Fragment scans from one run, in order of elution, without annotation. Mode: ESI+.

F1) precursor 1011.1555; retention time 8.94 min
135.111, int 29
172.116, int 32
265.989, int 76
284.000, int 56
291.039, int 37
319.015, int 637
337.025, int 260
435.043, int 54
460.091, int 35
466.828, int 27
506.082, int 999
508.464, int 28
622.409, int 29

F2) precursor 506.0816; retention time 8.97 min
247.976, int 14
265.988, int 249
273.026, int 12
283.999, int 249
291.038, int 108
301.005, int 11
303.038, int 54
319.015, int 999
337.025, int 325
435.044, int 84
460.094, int 38
506.082, int 686

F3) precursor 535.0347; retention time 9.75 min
110.096, int 11
119.016, int 22
142.069, int 89
144.084, int 80
167.974, int 11
183.952, int 87
187.066, int 17
188.074, int 808
201.961, int 55
235.946, int 16
259.970, int 42
260.978, int 37
272.978, int 14
276.931, int 21
277.981, int 29
278.987, int 35
293.958, int 193
294.941, int 23
301.980, int 315
302.988, int 999
313.981, int 30
319.994, int 33
329.959, int 13
347.968, int 129
348.976, int 461
489.032, int 16
491.043, int 11
535.035, int 444

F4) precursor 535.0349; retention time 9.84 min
101.006, int 11
119.016, int 20
142.069, int 82
144.084, int 90
182.944, int 14
183.951, int 73
187.066, int 13
188.074, int 817
200.954, int 10
201.961, int 30
235.947, int 11
259.969, int 38
260.977, int 29
272.978, int 13
276.931, int 29
277.980, int 34
278.988, int 36
293.958, int 193
294.941, int 32
301.981, int 303
302.988, int 999
313.980, int 28
319.992, int 47
347.968, int 120
348.976, int 460
463.998, int 13
489.030, int 15
535.035, int 420

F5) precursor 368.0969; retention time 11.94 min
123.965, int 10
157.853, int 8
183.066, int 12
190.032, int 22
191.035, int 24
192.028, int 15
193.031, int 26
200.074, int 73
201.078, int 77
202.069, int 63
203.073, int 68
212.074, int 93
213.077, int 168
214.069, int 122
215.073, int 121
248.057, int 44
249.061, int 59
311.793, int 10
329.929, int 10
368.098, int 999

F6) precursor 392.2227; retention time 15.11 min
149.023, int 76
150.027, int 34
306.139, int 24
308.154, int 112
310.170, int 304
326.165, int 36
327.846, int 20
328.181, int 999
345.856, int 14
346.191, int 360
351.199, int 53
364.202, int 17

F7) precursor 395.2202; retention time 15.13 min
116.972, int 226
116.985, int 186
131.000, int 168
143.000, int 93
145.016, int 180
156.980, int 66
157.016, int 114
158.995, int 348
167.036, int 134
170.995, int 251
173.011, int 438
174.990, int 509
177.006, int 202
181.052, int 125
185.011, int 225
187.026, int 161
189.006, int 477
191.022, int 81
195.068, int 95
199.027, int 135
203.022, int 154
209.084, int 123
213.042, int 84
313.167, int 440
331.178, int 999
349.188, int 406
354.196, int 166
367.199, int 66

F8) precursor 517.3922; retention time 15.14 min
197.012, int 82
198.991, int 81
213.007, int 215
214.986, int 418
225.043, int 58
229.001, int 999
230.981, int 138
232.997, int 108
239.059, int 95
241.038, int 75
247.012, int 149
248.991, int 72
255.054, int 130
257.033, int 207
275.045, int 27
283.085, int 24
328.181, int 29
394.138, int 17
408.115, int 27
410.132, int 138
412.148, int 125
428.143, int 22
430.158, int 335
435.163, int 66
448.169, int 363
453.174, int 298
471.185, int 116
517.393, int 655

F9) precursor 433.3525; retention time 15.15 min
137.008, int 14
153.003, int 91
155.019, int 77
171.014, int 376
179.056, int 58
197.066, int 175
308.154, int 57
310.169, int 253
326.165, int 24
328.180, int 999
346.191, int 371
349.175, int 13
351.200, int 96
364.202, int 24
369.207, int 18
391.306, int 14
415.341, int 12
433.353, int 137

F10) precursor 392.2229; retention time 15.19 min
149.023, int 66
150.027, int 36
254.146, int 14
274.344, int 14
284.687, int 17
306.139, int 16
308.155, int 97
310.169, int 294
326.166, int 45
328.181, int 999
346.191, int 367
346.230, int 24
351.195, int 234
364.203, int 21
369.207, int 21

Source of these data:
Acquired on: Q Exactive
Study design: A standard mixture of siderophores was infused with a mixture of metals (Zn, Fe, Cu, Co, Ni, Mn) to study metal binding. Runs compare metal addition at 50 and 100 concentration versus no added metal, at acidic and basic pH.
Preparation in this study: Siderophore standard mixtures with or without mixed metal addition, measured at pH 2 and pH 8 on a Q Exactive; QC, blank and wash runs included.
Sample: setting: pH 2; run type: standard; material: siderophore standard mixture; dose: 50; treatment: mixed metals added (Zn, Fe, Cu, Co, Ni, Mn)
Study: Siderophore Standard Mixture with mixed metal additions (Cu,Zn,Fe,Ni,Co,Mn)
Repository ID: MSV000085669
